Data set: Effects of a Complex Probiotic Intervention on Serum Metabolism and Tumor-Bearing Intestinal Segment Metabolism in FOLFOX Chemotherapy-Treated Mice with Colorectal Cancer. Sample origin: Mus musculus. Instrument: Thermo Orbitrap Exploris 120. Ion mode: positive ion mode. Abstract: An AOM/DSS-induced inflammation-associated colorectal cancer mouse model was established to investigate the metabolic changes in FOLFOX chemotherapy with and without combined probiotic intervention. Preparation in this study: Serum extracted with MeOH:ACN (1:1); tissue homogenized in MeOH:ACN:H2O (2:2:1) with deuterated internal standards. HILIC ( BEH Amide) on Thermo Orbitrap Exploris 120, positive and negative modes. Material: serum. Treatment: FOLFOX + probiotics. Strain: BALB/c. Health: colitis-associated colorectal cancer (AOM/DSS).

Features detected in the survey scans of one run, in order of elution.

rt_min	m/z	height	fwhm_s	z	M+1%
2.93	204.086	1.2e5	4	-	-
2.93	126.055	1.2e5	6	-	-
2.93	158.996	1.1e5	6	-	-
2.93	309.043	8.1e4	3	-	-
2.93	431.164	6.4e4	4	-	-
2.93	364.054	5.5e4	3	-	-
2.94	406.080	1.2e6	5	-	-
2.94	243.095	1.1e6	4	-	-
2.94	359.125	5.1e5	6	1	16
2.94	363.090	3.9e5	5	1	15
2.94	302.085	2.5e5	4	1	26
2.94	180.049	2.2e5	4	-	-
2.94	595.126	1.4e5	3	-	-
2.94	420.017	1.2e5	3	-	-
2.94	279.048	1.2e5	6	-	-
2.94	323.000	1.2e5	4	-	-
2.94	579.151	1.1e5	3	-	-
2.94	291.070	1.1e5	4	-	-
2.94	202.069	1.0e5	4	-	-
2.94	266.173	1.0e5	4	-	-
2.94	330.098	9.7e4	4	-	-
2.94	184.003	6.9e4	4	-	-
2.94	197.053	6.4e4	4	-	-
2.94	315.087	6.1e4	3	-	-
2.94	275.278	5.2e4	4	-	-
2.95	148.097	1.6e6	5	1	7
2.95	83.060	5.0e5	20	-	-
2.95	74.024	2.3e5	4	-	-
2.95	453.285	2.0e5	3	-	-
2.95	318.059	2.0e5	6	1	25
2.95	349.073	1.9e5	4	-	-
2.95	169.986	1.9e5	4	-	-
2.95	259.069	1.7e5	3	-	-
2.95	232.118	1.6e5	12	-	-
2.95	185.960	1.4e5	4	-	-
2.95	136.062	1.3e5	18	-	-
2.95	292.127	8.7e4	4	-	-
2.95	289.071	8.5e4	5	-	-
2.95	182.032	7.4e4	5	-	-
2.95	174.128	6.3e4	6	-	-
2.95	175.985	6.0e4	5	-	-
2.95	501.199	6.0e4	4	-	-
2.95	125.108	5.7e4	4	-	-
2.95	202.039	5.5e4	3	-	-
2.96	169.058	1.1e6	2	-	-
2.96	130.098	5.8e5	20	-	-
2.96	184.090	4.1e5	4	1	15
2.96	245.100	2.9e5	3	-	-
2.96	157.083	2.1e5	15	-	-
2.96	196.023	2.0e5	5	-	-
2.96	130.050	1.4e5	8	-	-
2.96	142.086	1.1e5	17	-	-
2.96	145.134	8.9e4	3	-	-
2.96	166.051	8.0e4	6	-	-
2.96	241.093	7.5e4	4	-	-
2.96	203.150	7.4e4	5	-	-
2.96	179.118	7.3e4	6	-	-
2.96	260.149	6.5e4	4	-	-
2.96	158.165	5.8e4	4	-	-
2.96	176.983	4.7e4	4	-	-
2.96	128.101	4.7e4	3	-	-
2.97	73.084	8.6e5	3	-	-
2.97	129.066	7.1e5	3	-	-
2.97	147.077	5.2e5	3	-	-
2.97	262.165	5.1e5	3	-	-
2.97	162.113	4.1e5	3	-	-
2.97	200.023	2.9e5	22	-	-
2.97	216.054	2.5e5	3	-	-
2.97	232.154	2.3e5	3	-	-
2.97	497.319	1.7e5	4	-	-
2.97	119.084	1.5e5	3	-	-
2.97	200.077	1.4e5	3	-	-
2.97	307.044	1.1e5	6	-	-
2.97	189.160	1.1e5	17	-	-
2.97	180.979	1.1e5	4	-	-
2.97	302.064	1.0e5	5	-	-
2.97	234.027	1.0e5	3	-	-
2.97	228.196	9.6e4	3	-	-
2.97	309.138	9.2e4	3	-	-
2.97	225.207	8.7e4	19	-	-
2.97	126.990	8.4e4	5	-	-
2.97	157.975	8.2e4	5	-	-
2.97	337.142	7.4e4	4	-	-
2.97	170.129	6.3e4	6	-	-
2.97	261.074	6.3e4	3	-	-
2.97	482.406	6.1e4	4	-	-
2.97	288.253	6.1e4	3	-	-
2.97	177.007	5.1e4	4	-	-
2.98	375.099	8.3e5	3	1	14
2.98	144.102	4.9e5	3	-	-
2.98	446.136	4.3e5	3	1	20
2.98	402.098	3.1e5	5	-	-
2.98	228.098	2.2e5	4	-	-
2.98	304.061	1.9e5	4	-	-
2.98	144.138	1.5e5	29	-	-
2.98	74.060	1.3e5	38	-	-
2.98	473.135	1.2e5	6	-	-
2.98	346.072	1.2e5	5	-	-
2.98	172.097	1.1e5	4	-	-
2.98	331.062	7.4e4	4	-	-
2.98	305.046	7.4e4	4	-	-
2.98	308.101	7.1e4	4	-	-
2.98	76.076	6.4e4	5	-	-
2.98	104.992	6.3e4	3	-	-
2.98	139.123	6.3e4	5	-	-
2.98	303.067	6.2e4	4	-	-
2.98	280.163	6.0e4	5	-	-
2.98	350.112	5.7e4	3	-	-
2.98	391.284	5.3e4	4	-	-
2.98	102.128	4.5e4	3	-	-
3.00	212.103	2.8e6	2	-	-
3.00	318.191	1.8e6	2	1	16
3.00	180.102	2.2e5	2	-	-
3.00	98.071	1.8e5	19	-	-
3.00	197.140	1.3e5	14	-	-
3.00	121.105	1.2e5	3	-	-
3.00	281.090	1.1e5	3	-	-
3.00	100.112	6.5e4	6	-	-
3.01	267.111	2.8e6	3	1	11
3.01	530.293	1.3e6	2	-	-
3.01	241.155	7.6e5	3	-	-
3.01	156.042	6.5e5	7	-	-
3.01	145.050	3.0e5	3	-	-
3.01	226.084	2.7e5	5	-	-
3.01	380.256	1.5e5	4	-	-
3.02	193.998	3.0e6	4	1	4
3.02	279.110	1.1e6	3	-	-
3.02	294.929	1.0e6	7	-	-
3.02	291.975	7.1e5	5	-	-
3.02	278.952	5.5e5	7	1	19
3.02	85.029	3.9e5	3	-	-
3.02	182.081	3.8e5	3	-	-
3.02	205.121	3.2e5	4	-	-
3.02	201.934	3.1e5	5	-	-
3.02	226.105	3.0e5	3	-	-
3.02	196.952	2.7e5	9	-	-
3.02	256.982	1.5e5	3	-	-
3.02	179.982	1.5e5	4	-	-
3.02	221.957	1.3e5	6	-	-
3.02	313.900	1.2e5	7	-	-
3.02	591.387	1.1e5	6	-	-
3.02	164.128	9.8e4	7	-	-
3.03	397.114	1.9e6	3	-	-
3.03	731.964	1.9e6	2	-	-
3.03	218.943	1.1e6	5	-	-
3.03	389.952	1.0e6	3	-	-
3.03	376.929	5.2e5	5	1	17
3.03	490.884	4.4e5	4	-	-
3.03	540.007	3.7e5	3	-	-
3.03	487.930	3.3e5	3	-	-
3.03	391.950	3.1e5	3	-	-
3.03	670.720	2.9e5	4	-	-
3.03	429.887	2.7e5	3	-	-
3.03	512.741	2.6e5	4	-	-
3.03	374.809	2.5e5	4	-	-
3.03	416.895	2.4e5	3	-	-
3.03	474.907	2.3e5	4	-	-
3.03	324.082	2.3e5	3	-	-
3.03	572.741	2.3e5	4	-	-
3.03	347.941	2.2e5	4	-	-
3.03	182.058	2.1e5	3	-	-
3.03	473.782	2.0e5	3	-	-
3.03	257.993	1.9e5	3	-	-
3.03	220.941	1.9e5	5	-	-
3.03	492.881	1.8e5	4	-	-
3.03	634.766	1.7e5	3	-	-
3.03	728.765	1.6e5	3	-	-
3.03	335.869	1.5e5	4	-	-
3.03	709.675	1.4e5	3	-	-
3.03	312.902	1.3e5	6	-	-
3.03	456.830	1.2e5	3	-	-
3.03	77.927	1.2e5	3	-	-
3.03	431.770	1.2e5	5	-	-
3.03	225.970	1.1e5	4	-	-
3.03	114.893	1.0e5	4	-	-
3.03	358.853	8.8e4	4	-	-
3.04	764.738	2.2e6	3	-	-
3.04	486.838	2.2e6	3	1	9
3.04	724.803	2.2e6	3	1	16
3.04	330.819	1.6e6	4	-	-
3.04	316.920	1.5e6	4	1	9
3.04	192.907	1.5e6	4	-	-
3.04	428.796	1.4e6	4	-	-
3.04	628.802	1.4e6	3	1	23
3.04	205.998	1.3e6	3	-	-
3.04	584.815	1.3e6	3	-	-
3.04	862.715	1.2e6	3	-	-
3.04	392.906	1.2e6	5	1	13
3.04	130.086	1.1e6	3	-	-
3.04	336.890	1.0e6	3	-	-
3.04	180.872	9.1e5	5	-	-
3.04	583.891	8.9e5	2	-	-
3.04	608.719	8.8e5	3	-	-
3.04	472.785	8.7e5	4	-	-
3.04	414.897	8.2e5	4	-	-
3.04	512.874	7.8e5	3	-	-
3.04	532.846	7.7e5	3	-	-
3.04	526.773	7.7e5	4	-	-
3.04	668.737	6.9e5	3	1	34
3.04	962.678	6.8e5	3	-	-
3.04	238.913	6.7e5	3	-	-
3.04	586.813	6.7e5	3	-	-
3.04	401.952	6.5e5	3	-	-
3.04	630.783	6.5e5	4	-	-
3.04	768.702	6.4e5	3	1	32
3.04	624.750	6.2e5	3	-	-
3.04	804.673	5.9e5	3	-	-
3.04	866.691	5.8e5	3	-	-
3.04	510.742	5.8e5	4	-	-
3.04	806.657	5.7e5	3	-	-
3.04	493.075	5.7e5	3	-	-
3.04	166.951	5.7e5	5	-	-
3.04	139.915	5.6e5	6	-	-
3.04	610.720	5.5e5	3	-	-
3.04	570.761	5.5e5	4	1	25
3.04	706.695	5.3e5	3	-	-
3.04	530.825	5.2e5	4	1	46
3.04	964.658	5.1e5	3	-	-
3.04	274.852	4.8e5	4	-	-
3.04	610.852	4.5e5	3	-	-
3.04	632.788	4.1e5	3	-	-
3.04	454.832	4.0e5	4	-	-
3.04	966.646	3.9e5	3	-	-
3.04	474.803	3.8e5	3	-	-
3.04	722.728	3.6e5	3	-	-
3.04	140.936	3.6e5	4	-	-
3.04	300.121	3.5e5	3	-	-
3.04	808.640	3.4e5	3	-	-
3.04	474.784	3.4e5	4	-	-
3.04	434.867	3.4e5	3	-	-
3.04	650.787	3.3e5	3	-	-
3.04	588.860	3.1e5	3	-	-
3.04	237.892	3.0e5	4	-	-
3.04	288.027	3.0e5	3	-	-
3.04	514.872	2.9e5	3	-	-
3.04	194.905	2.9e5	4	-	-
3.04	552.809	2.9e5	4	-	-
3.04	1064.618	2.8e5	3	-	-
3.04	303.975	2.8e5	3	-	-
3.04	388.861	2.7e5	3	-	-
3.04	112.896	2.6e5	5	-	-
3.04	318.878	2.6e5	3	-	-
3.04	906.613	2.4e5	3	-	-
3.04	767.715	2.3e5	3	-	-
3.04	376.825	2.2e5	3	-	-
3.04	566.708	1.9e5	3	-	-
3.04	658.702	1.9e5	3	-	-
3.04	334.872	1.9e5	3	-	-
3.04	362.905	1.8e5	3	-	-
3.04	514.833	1.8e5	3	-	-
3.04	490.834	1.7e5	3	-	-
3.04	433.845	1.5e5	3	-	-
3.04	294.879	1.5e5	3	-	-
3.04	141.913	1.3e5	4	-	-
3.04	572.883	1.3e5	4	-	-
3.04	208.014	1.3e5	4	-	-
3.04	220.902	1.2e5	3	-	-
3.04	168.949	1.1e5	4	-	-
3.04	574.742	9.6e4	3	-	-
3.05	96.928	2.1e6	6	-	-
3.05	387.936	2.0e6	3	-	-
3.05	395.098	1.4e6	3	-	-
3.05	412.765	1.2e6	5	-	-
3.05	84.911	1.2e6	6	-	-
3.05	289.959	9.7e5	3	-	-
3.05	485.914	8.1e5	3	-	-
3.05	389.935	5.5e5	3	-	-
3.05	86.909	4.9e5	4	-	-
3.05	414.763	4.8e5	5	-	-
3.05	427.872	4.0e5	3	-	-
3.05	345.926	3.6e5	3	-	-
3.05	356.856	3.6e5	4	-	-
3.05	274.910	3.0e5	5	-	-
3.05	525.849	2.8e5	3	-	-
3.05	632.761	2.5e5	4	-	-
3.05	247.949	1.9e5	3	-	-
3.05	532.805	1.7e5	3	-	-
3.05	634.741	1.5e5	4	-	-
3.05	550.677	1.5e5	5	-	-
3.05	385.861	1.5e5	3	-	-
3.05	122.925	1.4e5	4	-	-
3.05	276.850	1.4e5	4	-	-
3.05	411.877	1.3e5	5	-	-
3.05	512.720	1.2e5	5	-	-
3.05	375.804	1.2e5	4	-	-
3.05	648.654	1.1e5	5	-	-
3.05	476.763	1.1e5	4	-	-
3.05	494.768	9.8e4	4	-	-
3.05	710.658	9.7e4	4	-	-
3.05	98.926	8.6e4	6	-	-
3.06	350.896	2.8e5	7	-	-
3.06	474.764	2.1e5	5	-	-
3.06	296.927	1.7e5	7	-	-
3.06	672.698	1.7e5	5	-	-
3.06	468.731	1.7e5	5	-	-
3.06	396.791	1.6e5	7	-	-
3.06	195.881	1.5e5	7	-	-
3.06	574.718	1.4e5	5	-	-
3.06	140.047	1.3e5	4	-	-
3.06	376.788	1.2e5	6	-	-
3.06	276.832	1.2e5	6	-	-
3.06	222.823	1.1e5	3	-	-
3.06	674.678	1.0e5	6	-	-
3.08	314.788	1.9e6	6	-	-
3.08	160.901	9.4e5	9	-	-
3.08	232.842	7.6e5	7	-	-
3.08	370.754	7.5e5	4	-	-
3.08	316.785	7.0e5	6	-	-
3.08	323.039	5.8e5	2	-	-
3.08	360.995	3.3e5	2	-	-
3.08	372.752	3.2e5	4	-	-
3.08	414.744	2.7e5	6	-	-
3.08	153.041	2.4e5	2	-	-
3.08	285.083	2.3e5	2	-	-
3.08	514.699	2.1e5	6	-	-
3.08	234.840	2.1e5	7	-	-
3.08	452.700	1.9e5	6	-	-
3.08	576.699	1.9e5	3	-	-
3.08	415.739	1.8e5	8	-	-
3.08	638.699	1.4e5	3	-	-
3.08	676.653	1.3e5	3	-	-
3.08	333.793	1.1e5	4	-	-
3.08	516.698	1.1e5	2	-	-
3.08	277.896	1.1e5	3	-	-
3.08	454.698	1.0e5	3	-	-
3.08	578.697	1.0e5	3	-	-
3.08	640.698	9.1e4	3	-	-
3.08	432.841	8.9e4	7	-	-
3.08	678.654	8.8e4	4	-	-
3.08	318.783	8.3e4	3	-	-
3.08	417.737	7.0e4	4	-	-
3.09	102.091	8.8e5	10	-	-
3.09	298.814	2.9e5	5	-	-
3.09	201.984	1.5e5	5	-	-
3.09	162.900	1.5e5	9	-	-
3.09	354.780	1.5e5	4	-	-
3.09	216.868	1.4e5	5	-	-
3.09	300.812	8.3e4	5	-	-
3.09	158.129	6.9e4	9	-	-
3.09	436.726	6.0e4	3	-	-
3.09	453.210	4.9e4	3	-	-
3.09	292.854	4.8e4	4	-	-
3.09	356.778	4.7e4	4	-	-
3.09	334.921	4.5e4	10	-	-
3.10	174.124	1.2e6	4	1	8
3.10	70.065	6.0e5	11	-	-
3.10	98.071	2.4e5	9	-	-
3.10	293.113	1.8e5	5	-	-
3.10	78.956	1.3e5	7	-	-
3.10	130.050	8.2e4	8	-	-
3.10	123.055	5.5e4	10	-	-
3.11	141.066	9.8e5	7	1	6
3.11	174.113	9.3e5	3	-	-
3.11	229.155	6.0e5	10	1	11
3.11	241.155	3.0e5	10	1	13
3.11	373.133	2.8e5	3	-	-
3.11	188.128	2.3e5	10	-	-
3.11	320.207	1.0e5	2	-	-
3.11	382.272	9.9e4	17	-	-
3.11	193.962	8.8e4	4	-	-
3.11	266.054	7.7e4	6	-	-
3.11	87.067	6.1e4	6	-	-
3.11	220.118	4.7e4	5	-	-
3.13	168.077	1.1e5	8	-	-
3.13	139.098	9.0e4	8	-	-
3.13	119.118	8.3e4	9	-	-
3.13	131.101	5.7e4	11	-	-
3.13	310.177	5.3e4	5	-	-
3.13	182.032	5.1e4	11	-	-
3.13	144.113	4.9e4	10	-	-
3.13	399.765	4.6e4	4	-	-
3.14	228.160	1.8e5	5	-	-
3.14	197.140	1.4e5	12	-	-
3.14	110.071	1.3e5	6	-	-
3.14	445.184	9.2e4	10	-	-
3.14	180.102	8.4e4	5	-	-
3.14	95.060	8.0e4	8	-	-
3.14	160.097	7.9e4	9	-	-
3.14	266.152	7.4e4	10	-	-
3.14	257.124	7.1e4	5	-	-
3.14	167.049	6.9e4	12	-	-
3.14	200.997	6.4e4	12	-	-
3.14	139.123	6.4e4	11	-	-
3.14	100.039	6.2e4	6	-	-
3.14	496.340	5.6e4	11	-	-
3.14	338.342	5.4e4	12	-	-
3.14	166.051	5.4e4	12	-	-
3.14	127.087	4.8e4	11	-	-
3.15	111.055	1.2e6	9	1	5
3.15	142.035	1.8e5	13	-	-
3.15	89.071	1.7e5	9	-	-
3.15	199.999	9.3e4	13	-	-
3.15	84.044	8.8e4	13	-	-
3.15	228.098	8.4e4	9	-	-
3.15	116.986	8.0e4	12	-	-
3.15	227.139	7.7e4	3	-	-
3.15	135.121	7.3e4	13	-	-
3.15	97.040	6.5e4	8	-	-
3.17	162.113	1.7e6	3	1	8
3.17	245.150	7.2e5	3	-	-
